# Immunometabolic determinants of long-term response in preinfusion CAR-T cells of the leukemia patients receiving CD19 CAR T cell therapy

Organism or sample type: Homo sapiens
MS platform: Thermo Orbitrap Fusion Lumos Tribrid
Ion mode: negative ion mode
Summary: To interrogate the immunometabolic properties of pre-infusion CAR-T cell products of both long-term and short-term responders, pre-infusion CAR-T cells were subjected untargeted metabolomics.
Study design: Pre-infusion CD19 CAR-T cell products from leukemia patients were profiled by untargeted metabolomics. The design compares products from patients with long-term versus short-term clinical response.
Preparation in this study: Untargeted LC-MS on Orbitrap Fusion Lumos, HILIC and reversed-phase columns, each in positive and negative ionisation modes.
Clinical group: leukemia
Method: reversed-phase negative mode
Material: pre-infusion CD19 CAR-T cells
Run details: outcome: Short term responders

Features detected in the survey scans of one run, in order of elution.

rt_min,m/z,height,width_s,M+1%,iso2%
11.22,164.9971,5.0e4,38,-,-
11.23,627.0305,5.4e4,6,-,-
11.25,118.9271,8.7e4,10,-,-
11.28,202.0471,2.0e5,10,-,-
11.28,202.1121,1.5e5,3,-,-
11.28,202.1239,6.0e4,5,-,-
11.28,451.0400,5.2e4,10,-,-
11.29,202.0456,2.0e5,5,-,-
11.30,202.0539,3.0e5,5,-,-
11.30,201.6826,2.4e5,4,-,-
11.30,793.0302,6.4e4,20,-,-
11.31,286.9962,5.3e4,6,-,-
11.31,807.0457,5.3e4,9,-,-
11.32,632.9999,7.0e4,20,-,-
11.37,547.4051,7.3e4,7,-,-
11.37,719.0148,5.2e4,22,-,-
11.38,609.0192,5.7e4,16,-,-
11.39,118.9270,6.6e4,4,-,-
11.39,591.0300,5.0e4,8,-,-
11.42,698.9120,5.9e4,9,-,-
11.43,202.0551,3.1e5,7,-,-
11.43,202.1087,1.6e5,6,-,-
11.43,808.3127,1.6e5,15,-,-
11.43,202.1125,1.2e5,6,-,-
11.43,201.0735,5.2e4,4,-,-
11.44,202.0275,1.3e5,6,-,-
11.44,201.9084,7.1e4,8,-,-
11.44,199.0234,5.8e4,4,-,-
11.44,202.1276,5.7e4,6,-,-
11.48,202.0391,1.3e5,2,-,-
11.52,653.0072,5.2e4,4,-,-
11.54,202.0230,8.8e4,5,-,-
11.56,201.6818,2.9e5,5,-,-
11.56,202.0463,2.0e5,6,-,-
11.57,202.1186,7.1e4,11,-,-
11.59,729.0195,1.1e5,7,-,-
11.59,685.0131,6.7e4,15,-,-
11.60,202.1057,2.7e5,2,-,-
11.60,201.3517,2.5e5,5,-,-
11.60,637.0124,1.1e5,11,-,-
11.60,701.0244,1.1e5,12,-,-
11.60,687.0095,9.7e4,8,-,-
11.60,695.0161,8.7e4,6,-,-
11.60,765.0363,7.2e4,7,-,-
11.60,552.9928,6.9e4,10,-,-
11.60,761.0231,6.5e4,8,-,-
11.60,216.8539,6.1e4,14,-,-
11.60,265.1483,5.9e4,6,-,-
11.60,379.0207,5.6e4,9,-,-
11.60,356.9810,5.1e4,11,-,-
11.60,501.0370,5.1e4,7,-,-
11.60,169.0090,5.0e4,7,-,-
11.60,507.0286,5.0e4,8,-,-
11.61,101.9339,2.9e5,68,-,-
11.61,743.0330,8.9e4,13,-,-
11.61,682.9977,7.5e4,6,-,-
11.61,620.9996,7.4e4,3,-,-
11.61,191.1079,7.1e4,17,-,-
11.61,258.9818,7.0e4,10,-,-
11.61,561.0192,6.8e4,7,-,-
11.61,569.0069,6.3e4,6,-,-
11.61,473.0253,5.7e4,6,-,-
11.61,312.8366,5.1e4,28,-,-
11.61,542.9903,6.4e4,7,-,-
11.63,783.0281,6.2e4,11,-,-
11.64,202.0418,3.2e5,5,-,-
11.64,127.0015,1.0e5,29,-,-
11.64,622.9963,7.1e4,10,-,-
11.64,457.0320,5.9e4,4,-,-
11.65,202.1309,1.3e5,4,-,-
11.65,300.9800,8.4e4,37,-,-
11.67,200.8605,1.1e5,48,-,-
11.68,202.4725,3.6e5,4,-,-
11.68,747.0108,1.0e5,10,-,-
11.68,697.0128,8.4e4,14,-,-
11.68,129.0197,5.9e4,20,-,-
11.69,562.9967,1.6e5,4,-,-
11.69,811.0230,1.3e5,6,-,-
11.69,613.0139,1.3e5,6,-,-
11.69,733.0311,1.3e5,6,-,-
11.69,655.0039,1.2e5,13,-,-
11.69,745.0183,1.1e5,4,-,-
11.69,751.0196,1.1e5,6,-,-
11.69,224.9962,1.0e5,8,-,-
11.69,648.9946,1.0e5,6,-,-
11.69,719.0157,1.0e5,9,-,-
11.69,549.0198,9.1e4,8,-,-
11.69,556.9871,9.1e4,11,-,-
11.69,574.9970,8.4e4,7,-,-
11.69,564.9931,8.4e4,12,-,-
11.69,578.9898,7.9e4,7,-,-
11.69,379.0212,7.8e4,5,-,-
11.69,410.1629,7.2e4,12,-,-
11.69,590.9900,7.0e4,11,-,-
11.69,558.9840,6.4e4,11,-,-
11.69,140.9968,6.1e4,4,-,-
11.71,808.2862,1.7e5,5,-,-
11.71,118.9272,1.3e5,20,-,-
11.72,793.0312,1.1e5,6,-,-
11.72,621.0010,9.5e4,4,-,-
11.72,589.0147,6.5e4,9,-,-
11.72,467.0348,6.5e4,7,-,-
11.74,229.9014,2.2e5,25,-,-
11.74,257.0056,1.7e5,13,-,-
11.74,591.0116,1.2e5,3,-,-
11.74,825.0346,1.2e5,6,-,-
11.74,429.0377,7.0e4,3,-,-
11.74,527.0356,6.7e4,12,-,-
11.75,253.0105,7.4e4,6,-,-
11.75,120.9910,7.0e4,3,-,-
11.76,152.9972,2.0e5,17,-,-
11.76,222.9844,1.7e5,5,-,-
11.76,281.0048,1.6e5,11,-,-
11.76,495.0295,1.5e5,14,-,-
11.76,210.9994,1.5e5,7,-,-
11.76,313.0111,1.5e5,15,-,-
11.76,393.0188,1.4e5,17,-,-
11.76,419.0155,1.4e5,16,-,-
11.76,252.9913,1.2e5,7,-,-
11.76,151.0710,1.1e5,16,-,-
11.76,597.0001,9.6e4,15,-,-
11.76,149.9950,8.3e4,4,-,-
11.76,389.0247,8.1e4,5,-,-
11.76,136.8919,7.6e4,5,-,-
11.77,367.0035,2.9e5,15,-,-
11.77,161.0109,2.5e5,10,-,-
11.77,286.9964,2.4e5,11,-,-
11.77,463.0229,2.1e5,11,-,-
11.77,210.9861,1.9e5,10,-,-
11.77,190.9942,1.8e5,17,-,-
11.77,289.0118,1.7e5,16,-,-
11.77,469.0132,1.6e5,16,-,-
11.77,403.0216,1.6e5,16,-,-
11.77,229.0096,1.4e5,7,-,-
11.77,116.9960,1.2e5,17,-,-
11.77,645.0228,1.2e5,9,-,-
11.77,178.9944,1.2e5,12,-,-
11.77,501.0201,1.2e5,8,-,-
11.77,439.0216,1.2e5,14,-,-
11.77,369.0368,1.0e5,8,-,-
11.77,451.0216,9.1e4,15,-,-
11.77,299.0137,8.5e4,13,-,-
11.77,471.0279,7.7e4,3,-,-
11.78,260.9831,3.1e5,10,-,-
11.78,363.0087,2.8e5,10,-,-
11.78,298.9960,2.5e5,15,-,-
11.78,292.9876,2.2e5,12,-,-
11.78,515.0166,2.1e5,13,-,-
11.78,381.0192,1.6e5,15,-,-
11.78,295.0012,1.6e5,14,-,-
11.78,447.0283,1.6e5,13,-,-
11.78,507.0105,1.6e5,14,-,-
11.78,188.9981,1.5e5,12,-,-
11.78,425.0247,9.9e4,8,-,-
11.78,454.9802,9.2e4,6,-,-
11.79,334.9969,2.9e5,13,-,-
11.79,274.9960,2.8e5,14,-,-
11.79,234.9841,2.8e5,9,-,-
11.79,348.9934,2.6e5,14,-,-
11.79,283.0016,2.4e5,16,-,-
11.79,208.9839,2.4e5,12,-,-
11.79,343.0024,2.4e5,11,-,-
11.79,315.0086,2.1e5,16,-,-
11.79,409.0132,2.0e5,12,-,-
11.79,296.9981,2.0e5,18,-,-
11.79,158.9879,1.9e5,12,-,-
11.79,454.9978,1.9e5,12,-,-
11.79,375.0086,1.8e5,16,-,-
11.79,443.0161,1.8e5,14,-,-
11.79,271.0013,1.7e5,16,-,-
11.79,238.9815,1.4e5,9,-,-
11.79,501.0377,1.4e5,9,-,-
11.79,353.0245,1.3e5,17,-,-
11.80,351.0092,3.5e5,15,-,-
11.80,316.9874,3.2e5,12,-,-
11.80,319.0026,2.9e5,16,-,-
11.80,429.0008,2.6e5,11,-,-
11.80,420.9943,2.6e5,11,-,-
11.80,405.0004,2.4e5,16,-,-
11.80,427.0040,2.4e5,11,-,-
11.80,400.9882,2.4e5,12,-,-
11.80,394.9976,2.3e5,11,-,-
11.80,563.0173,2.0e5,11,-,-
11.80,437.0245,2.0e5,16,-,-
11.80,402.9852,2.0e5,12,-,-
11.80,273.0174,1.9e5,16,-,-
11.80,178.2925,1.9e5,8,-,-
11.80,491.0169,1.9e5,11,-,-
11.80,479.0167,1.8e5,16,-,-
11.80,201.0004,1.8e5,13,-,-
11.80,437.0069,1.8e5,16,-,-
11.80,545.0264,1.8e5,12,-,-
11.80,260.9981,1.8e5,16,-,-
11.80,414.9861,1.8e5,11,-,-
11.80,314.9906,1.8e5,13,-,-
11.80,494.9924,1.7e5,11,-,-
11.80,477.0194,1.7e5,13,-,-
11.80,344.9997,1.7e5,12,-,-
11.80,462.9861,1.7e5,12,-,-
11.80,429.0189,1.6e5,15,-,-
